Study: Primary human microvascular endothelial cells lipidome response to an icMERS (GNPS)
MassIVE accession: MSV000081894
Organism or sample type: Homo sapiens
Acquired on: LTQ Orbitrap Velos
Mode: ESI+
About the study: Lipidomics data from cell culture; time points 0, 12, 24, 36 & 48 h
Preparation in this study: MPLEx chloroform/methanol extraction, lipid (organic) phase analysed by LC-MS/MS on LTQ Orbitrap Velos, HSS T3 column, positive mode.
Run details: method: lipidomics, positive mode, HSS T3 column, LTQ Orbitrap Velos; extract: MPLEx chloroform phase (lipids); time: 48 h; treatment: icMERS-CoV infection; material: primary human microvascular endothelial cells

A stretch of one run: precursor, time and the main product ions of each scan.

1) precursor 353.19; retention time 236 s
(123.0411,9)
(164.9198,13)
(181.0830,13)
(183.0623,4)
(193.0828,4)
(195.0986,3)
(221.1139,17)
(235.1295,21)
(237.1088,3)
(271.1269,6)
(279.1555,22)
(293.1714,8)
(295.1502,8)
(353.1953,100)

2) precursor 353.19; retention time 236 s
(123.1296,19)
(181.1008,33)
(195.1217,24)
(221.1044,52)
(235.1246,100)
(237.2116,16)
(265.1284,16)
(271.1169,30)
(275.1833,18)
(279.1354,61)
(293.1868,71)
(295.1149,54)
(321.2071,14)
(335.2563,66)

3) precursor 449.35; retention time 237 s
(164.9197,4)
(306.8502,22)
(376.2579,100)
(449.3474,30)

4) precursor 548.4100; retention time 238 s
(96.0803,1)
(154.1218,2)
(155.1248,1)
(155.1536,2)
(156.1375,2)
(157.1330,3)
(171.1486,100)
(172.1521,61)
(173.1641,77)
(306.8508,4)
(308.8453,1)
(376.2582,12)
(377.2610,26)

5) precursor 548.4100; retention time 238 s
(154.1228,3)
(155.1367,1)
(156.1406,3)
(171.1277,95)
(172.1314,67)
(173.1135,100)
(376.2831,32)
(377.2531,27)
(378.1940,1)
(530.3459,1)
(531.3647,3)

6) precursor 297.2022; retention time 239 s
(165.0607,4)
(179.1320,6)
(181.0958,5)
(183.0980,3)
(195.0690,17)
(196.0857,13)
(209.0665,5)
(223.1456,3)
(227.0961,100)
(237.2457,3)
(239.0803,3)
(253.1886,3)
(265.2287,5)
(279.1964,26)

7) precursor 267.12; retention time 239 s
(121.1586,8)
(123.1271,14)
(151.0876,8)
(153.1061,14)
(169.1361,17)
(179.1432,21)
(193.2087,25)
(197.1120,51)
(207.1269,17)
(209.0876,51)
(221.1483,16)
(231.2853,18)
(235.1909,9)
(249.1613,100)

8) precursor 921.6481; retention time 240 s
(404.2617,35)
(647.5154,39)
(656.1072,47)
(706.5973,75)
(729.3342,35)
(750.8868,56)
(751.6761,60)
(785.1475,42)
(785.9424,38)
(786.6299,35)
(853.7568,75)
(867.1088,41)
(899.2573,72)
(904.5337,100)

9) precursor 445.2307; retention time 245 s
(123.0410,32)
(137.0564,27)
(181.0828,95)
(183.0623,26)
(195.0984,100)
(239.1243,47)
(253.1401,84)
(255.1194,36)
(255.1561,23)
(311.1801,26)
(313.1611,72)
(313.1963,47)
(371.2052,78)
(385.2536,57)

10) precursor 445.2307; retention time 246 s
(171.1038,25)
(181.1456,28)
(195.1801,49)
(237.2041,25)
(239.1620,17)
(253.2492,59)
(255.1465,28)
(311.2403,22)
(313.2487,54)
(371.2283,98)
(385.2680,43)
(427.3465,49)
(429.2284,100)
(437.0059,33)

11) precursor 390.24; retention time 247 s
(223.2089,5)
(306.2203,100)
(307.2220,19)
(334.2537,1)
(362.3412,5)
(372.3871,4)
(373.2256,2)

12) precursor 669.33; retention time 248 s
(181.1685,3)
(195.2076,2)
(277.3218,11)
(295.3078,68)
(340.0043,22)
(435.4298,2)
(530.9459,3)
(586.0107,2)
(603.8611,2)
(637.3810,3)
(650.4487,6)
(651.6810,34)
(652.3190,100)
(660.2905,3)

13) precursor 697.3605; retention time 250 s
(305.3308,25)
(322.3977,7)
(323.3077,99)
(335.2291,2)
(340.0667,30)
(561.2097,2)
(639.9214,3)
(654.3282,2)
(665.3209,2)
(677.8068,2)
(678.9561,9)
(680.2411,100)
(680.8866,2)
(689.4299,4)

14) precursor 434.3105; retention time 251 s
(98.9834,8)
(105.0690,6)
(139.8573,5)
(150.1379,6)
(152.9352,5)
(159.1357,5)
(164.9207,11)
(283.9909,5)
(374.8177,5)
(376.2576,100)
(434.3120,35)

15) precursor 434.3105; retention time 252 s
(141.1210,7)
(321.3260,8)
(322.9779,19)
(325.0756,9)
(375.1353,9)
(376.2530,100)
(387.2357,8)
(388.3063,14)
(389.2494,26)
(390.2621,9)
(399.2437,14)
(412.7733,8)
(416.2628,55)
(417.3893,31)

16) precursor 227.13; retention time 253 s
(109.1348,5)
(123.1392,7)
(127.1003,4)
(139.1661,4)
(153.1525,9)
(163.2132,8)
(167.1785,7)
(169.0869,72)
(173.1294,4)
(191.2149,23)
(195.1722,5)
(199.1317,6)
(209.1538,100)
(210.2033,15)

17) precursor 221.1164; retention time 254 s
(99.0434,6)
(137.0589,3)
(149.0591,13)
(151.0748,3)
(161.0953,3)
(163.1111,3)
(165.0538,9)
(165.0905,3)
(175.1109,4)
(179.1059,5)
(193.0852,5)
(193.1215,6)
(203.1058,8)
(221.1162,100)

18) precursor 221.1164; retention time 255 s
(99.0212,28)
(119.1558,3)
(123.1274,3)
(133.1414,10)
(135.1250,7)
(161.1344,9)
(163.1770,7)
(165.1671,28)
(175.1622,10)
(177.1835,6)
(179.2109,10)
(193.1754,9)
(203.1409,100)
(204.1709,3)

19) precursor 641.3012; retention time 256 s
(266.2305,6)
(267.2303,41)
(340.0682,24)
(543.0355,3)
(558.8556,4)
(588.9979,4)
(612.0823,3)
(615.5872,3)
(622.5798,8)
(623.6486,28)
(624.3719,100)
(629.1124,4)
(632.8089,12)
(633.5156,7)

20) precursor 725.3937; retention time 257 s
(333.3325,27)
(340.0743,11)
(351.3642,70)
(368.3302,2)
(507.2697,2)
(627.3639,3)
(666.5610,3)
(675.4928,2)
(681.2171,4)
(689.4998,3)
(707.3333,18)
(708.3777,100)
(708.9926,3)
(716.4178,9)

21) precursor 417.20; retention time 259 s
(201.1598,8)
(217.2075,8)
(254.9740,7)
(276.2520,7)
(285.2011,14)
(313.3057,7)
(329.2136,8)
(372.2578,13)
(385.3369,7)
(387.1691,14)
(399.3090,67)
(400.3045,100)
(408.0267,10)
(409.0578,7)

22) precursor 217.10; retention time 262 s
(83.0643,15)
(98.0741,43)
(113.1333,12)
(138.1716,17)
(149.0296,9)
(155.0958,22)
(156.1770,23)
(172.1577,18)
(173.0912,15)
(175.1326,11)
(187.1060,27)
(189.0871,21)
(199.1279,100)
(200.1504,11)

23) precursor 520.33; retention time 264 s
(100.1116,2)
(117.0906,2)
(131.0696,5)
(133.0853,100)
(142.1583,3)
(143.1174,15)
(143.1619,2)
(144.1207,7)
(144.1376,2)
(171.1493,1)
(175.0961,2)
(177.1113,17)
(264.2670,2)
(502.4922,1)

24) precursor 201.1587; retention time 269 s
(74.0857,100)
(102.0504,13)
(111.1337,3)
(123.0833,10)
(138.1238,67)
(145.0925,6)
(156.1457,49)
(159.1194,3)
(160.0141,3)
(168.2094,36)
(171.1325,54)
(173.1075,13)
(183.1491,37)
(184.1496,19)

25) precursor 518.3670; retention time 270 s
(100.1114,1)
(142.1582,33)
(143.1172,100)
(143.1617,15)

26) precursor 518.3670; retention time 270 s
(142.1413,18)
(143.0869,100)
(387.1431,4)
(415.3180,1)
(475.3034,1)
(500.4782,3)
(501.4225,11)
(509.8779,6)

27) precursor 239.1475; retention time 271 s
(89.0944,29)
(123.0785,8)
(133.0453,100)
(151.0914,12)
(156.1389,10)
(169.2147,5)
(177.1425,28)
(181.1014,14)
(193.1871,7)
(195.1687,11)
(203.1085,7)
(207.1603,6)
(221.1046,78)
(222.2037,14)

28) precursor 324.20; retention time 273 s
(138.1673,13)
(140.1439,16)
(152.1225,21)
(173.0878,21)
(211.2287,17)
(240.0948,19)
(249.2508,12)
(251.1855,11)
(255.2169,63)
(267.2111,17)
(279.1627,14)
(289.0916,29)
(306.1454,100)
(307.1489,55)

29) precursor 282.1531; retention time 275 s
(133.0489,46)
(133.0851,33)
(140.1427,2)
(141.1013,3)
(177.0749,33)
(177.1111,33)
(221.1008,3)
(250.1761,3)
(264.1197,2)
(264.1568,3)
(264.1936,3)
(265.1266,100)
(265.1606,2)
(265.1692,2)

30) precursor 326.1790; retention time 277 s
(89.0766,4)
(133.0489,18)
(177.1483,4)
(211.1709,2)
(212.1508,1)
(221.0771,32)
(255.1834,7)
(256.1328,3)
(268.2656,1)
(281.3065,2)
(307.3684,2)
(309.1724,100)
